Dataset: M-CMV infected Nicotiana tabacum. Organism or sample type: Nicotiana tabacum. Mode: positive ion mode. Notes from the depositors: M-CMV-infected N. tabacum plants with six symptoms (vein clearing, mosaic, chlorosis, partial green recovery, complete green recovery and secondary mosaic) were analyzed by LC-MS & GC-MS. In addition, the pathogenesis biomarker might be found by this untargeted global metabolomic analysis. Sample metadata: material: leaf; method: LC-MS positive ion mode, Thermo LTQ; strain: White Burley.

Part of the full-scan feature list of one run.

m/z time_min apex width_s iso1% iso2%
388.1 4.94 1.3e5 3 25 -
404.2 4.95 1.7e6 2 31 5
291.3 4.95 2.7e5 2 19 -
244.3 4.95 1.1e5 2 - -
348.1 4.95 1.1e6 2 21 3
353.4 4.95 3.8e5 2 22 9
409.3 4.95 3.5e5 2 27 7
789.7 4.95 1.2e5 2 28 21
739.2 4.95 9.3e4 2 49 19
213.1 4.95 7.0e4 2 - -
225.2 4.96 1.2e5 2 - -
371.3 4.96 7.6e4 2 - -
302.4 4.99 3.1e5 2 27 -
346.5 4.99 1.9e5 2 28 -
502.1 4.99 1.3e5 2 33 -
502.3 5.00 1.8e5 4 24 -
507.5 5.00 1.2e5 2 29 -
183.2 5.01 7.7e4 2 - -
316.4 5.03 2.1e5 3 - -
244.1 5.03 8.4e4 2 - -
356.1 5.04 1.0e5 3 29 -
361.4 5.04 9.3e4 3 29 -
311.3 5.05 2.3e5 2 - -
333.3 5.05 1.1e5 3 27 28
330.3 5.06 1.4e5 2 25 21
328.2 5.07 1.8e5 3 26 -
275.2 5.07 3.3e5 2 20 7
626.1 5.08 1.4e5 1 28 -
631.4 5.08 1.2e5 2 39 -
312.1 5.08 8.1e4 2 - -
95.5 5.10 2.3e5 8 - -
343.3 5.11 7.1e4 3 - -
96.1 5.12 7.2e5 2 - -
337.2 5.12 6.4e5 2 24 -
332.1 5.12 1.1e6 2 21 4
651.1 5.12 1.9e5 2 63 -
436.3 5.12 8.5e4 2 - -
432.1 5.13 3.5e6 2 23 4
437.4 5.13 5.4e5 2 35 6
845.7 5.13 2.1e5 1 - -
851.0 5.13 2.0e5 1 44 22
294.2 5.13 9.6e4 2 - -
745.6 5.13 7.4e4 2 - -
248.2 5.14 1.7e5 2 - -
752.0 5.14 7.2e4 2 43 -
343.3 5.14 1.6e5 2 - -
303.3 5.14 1.2e5 2 - -
234.0 5.14 1.1e5 2 - -
657.4 5.14 1.1e5 2 34 -
305.2 5.14 9.8e4 3 32 -
612.2 5.16 6.9e4 2 34 -
640.2 5.17 8.4e5 2 29 8
645.5 5.17 8.1e5 2 28 7
639.6 5.17 7.6e4 2 - -
328.2 5.18 9.2e4 2 - -
287.2 5.19 9.2e4 2 - -
96.0 5.19 7.7e5 4 - -
238.2 5.19 6.9e4 2 - -
294.3 5.20 9.5e4 2 - -
244.1 5.21 4.1e5 3 17 6
687.4 5.21 1.9e5 2 44 11
249.2 5.21 1.0e5 3 - -
682.3 5.21 7.9e4 3 41 21
654.2 5.23 1.3e6 2 31 7
659.5 5.23 1.0e6 2 33 7
95.5 5.24 2.0e5 3 - -
324.4 5.24 1.0e7 2 23 3
346.5 5.24 1.7e6 2 20 3
647.2 5.24 1.3e6 2 31 5
669.5 5.24 6.7e5 2 50 11
668.6 5.24 2.9e5 2 - -
345.5 5.24 2.3e5 2 - -
376.4 5.24 1.3e5 2 - -
645.4 5.24 1.0e5 3 - -
377.4 5.25 1.1e5 3 - -
296.2 5.26 1.6e5 2 21 -
235.3 5.26 1.4e5 2 22 -
340.2 5.27 2.8e5 2 24 -
701.5 5.27 1.8e5 2 28 9
249.3 5.28 1.4e5 2 13 -
95.9 5.29 4.8e5 3 - -
360.1 5.30 1.1e6 2 19 5
365.3 5.30 5.0e5 2 25 6
359.5 5.30 2.1e5 3 - -
706.8 5.30 1.5e5 1 43 -
343.2 5.30 7.4e4 2 - -
296.0 5.32 1.8e5 4 - -
287.3 5.32 7.9e4 2 - -
579.0 5.32 1.3e6 2 27 7
294.3 5.32 1.0e5 2 - -
279.1 5.33 5.0e6 3 17 2
301.2 5.33 1.1e6 3 19 -
573.3 5.33 1.0e6 2 - -
295.8 5.33 6.9e5 3 17 2
295.2 5.33 2.1e5 4 - -
509.5 5.33 1.9e5 2 28 -
574.8 5.33 1.9e5 2 - -
504.2 5.33 1.8e5 2 23 7
578.3 5.34 2.1e5 3 - -
288.2 5.34 1.0e5 4 - -
271.3 5.34 8.8e4 2 - -
399.3 5.36 1.4e5 2 24 -
699.6 5.40 2.7e5 2 - -
694.3 5.40 1.3e5 1 38 7
637.6 5.41 8.7e4 4 34 -
289.3 5.41 2.4e6 2 32 5
329.4 5.41 1.0e6 2 22 3
635.2 5.41 9.9e5 2 41 -
271.3 5.41 6.6e5 2 25 12
303.4 5.41 2.2e5 3 - -
559.5 5.41 1.7e5 2 - -
634.4 5.41 1.3e5 2 - -
577.5 5.41 8.1e4 2 49 -
880.2 5.41 7.8e4 5 57 -
324.0 5.42 1.6e6 1 20 4
632.5 5.42 1.3e5 6 - -
633.6 5.42 1.2e5 3 - -
934.5 5.42 7.9e4 5 38 24
323.3 5.42 1.2e5 2 - -
304.1 5.43 1.5e6 2 18 23
309.3 5.43 2.2e5 2 - -
937.8 5.45 1.2e6 4 54 17
931.8 5.45 8.8e4 4 - -
932.5 5.46 3.4e5 5 58 -
268.3 5.47 8.6e4 2 25 -
305.4 5.48 1.9e5 2 - -
316.3 5.48 1.1e5 2 33 -
289.3 5.49 1.3e6 2 21 3
306.1 5.49 8.9e5 2 24 4
635.2 5.49 7.3e5 1 42 -
329.4 5.49 6.5e5 2 22 -
271.3 5.49 5.2e5 2 27 -
324.2 5.49 2.3e5 2 16 -
323.4 5.49 1.2e5 2 - -
303.4 5.49 8.8e4 2 - -
799.8 5.51 1.2e6 3 53 14
794.4 5.51 3.8e5 4 59 16
885.7 5.51 3.7e5 9 59 -
759.8 5.51 1.7e5 6 30 -
318.2 5.51 9.3e4 5 30 -
379.2 5.52 2.9e5 2 22 7
780.7 5.53 2.4e5 3 43 14
324.2 5.53 9.1e4 2 - -
758.7 5.54 3.6e5 5 - -
963.8 5.55 1.1e5 5 49 22
887.8 5.57 1.2e5 17 - -
332.2 5.61 1.8e5 2 26 6
893.7 5.62 4.0e5 9 82 22
907.7 5.62 2.0e5 9 62 -
308.2 5.62 8.4e4 3 - -
721.8 5.62 8.0e4 13 47 -
444.2 5.65 2.3e5 3 30 6
449.6 5.65 7.8e4 2 26 -
536.2 5.67 2.1e5 2 - -
538.2 5.67 6.9e4 3 43 17
871.8 5.70 2.3e6 14 58 21
306.2 5.73 8.8e4 2 - -
256.4 5.73 7.8e4 2 19 -
685.3 5.73 9.0e4 3 57 -
630.5 5.76 2.2e5 3 51 9
635.7 5.76 9.9e4 3 53 -
772.4 5.76 8.5e4 5 42 19
348.2 5.77 8.5e5 2 24 4
353.5 5.77 5.2e5 2 18 3
684.2 5.77 1.6e5 2 - -
777.9 5.78 1.1e5 5 - -
96.0 5.83 2.9e5 24 - -
756.7 5.83 2.2e5 4 47 -
778.8 5.83 1.1e5 5 58 30
782.7 5.87 2.0e5 3 48 -
86.8 5.87 6.1e5 9 - -
775.8 5.87 1.7e5 5 60 -
804.8 5.87 8.4e4 4 54 -
636.5 5.88 1.3e5 6 40 -
770.4 5.88 1.1e5 3 50 -
95.6 5.88 1.1e5 6 - -
903.9 5.88 9.5e4 6 - -
871.1 5.88 7.2e4 7 - -
641.8 5.90 7.5e4 4 - -
568.5 5.93 8.5e4 2 37 11
551.6 5.93 6.9e4 2 37 -
806.7 5.96 2.2e5 2 45 18
680.2 5.96 1.6e5 4 60 -
663.6 5.96 1.5e5 5 44 19
784.7 5.96 1.1e5 5 53 26
284.5 5.97 8.3e4 2 16 -
939.9 5.98 7.3e5 4 57 17
934.4 5.99 1.8e5 4 48 21
391.2 6.00 3.7e5 2 29 10
413.4 6.00 1.2e5 2 24 11
775.8 6.02 6.8e5 6 44 14
770.4 6.02 2.7e5 5 66 18
769.7 6.02 7.5e4 3 - -
388.1 6.02 1.5e5 2 30 -
738.2 6.02 1.1e5 2 - -
608.4 6.02 8.5e4 6 53 -
376.2 6.03 1.6e6 2 20 3
381.5 6.03 5.8e5 2 27 4
737.8 6.03 8.2e4 3 - -
739.1 6.04 9.8e5 2 37 7
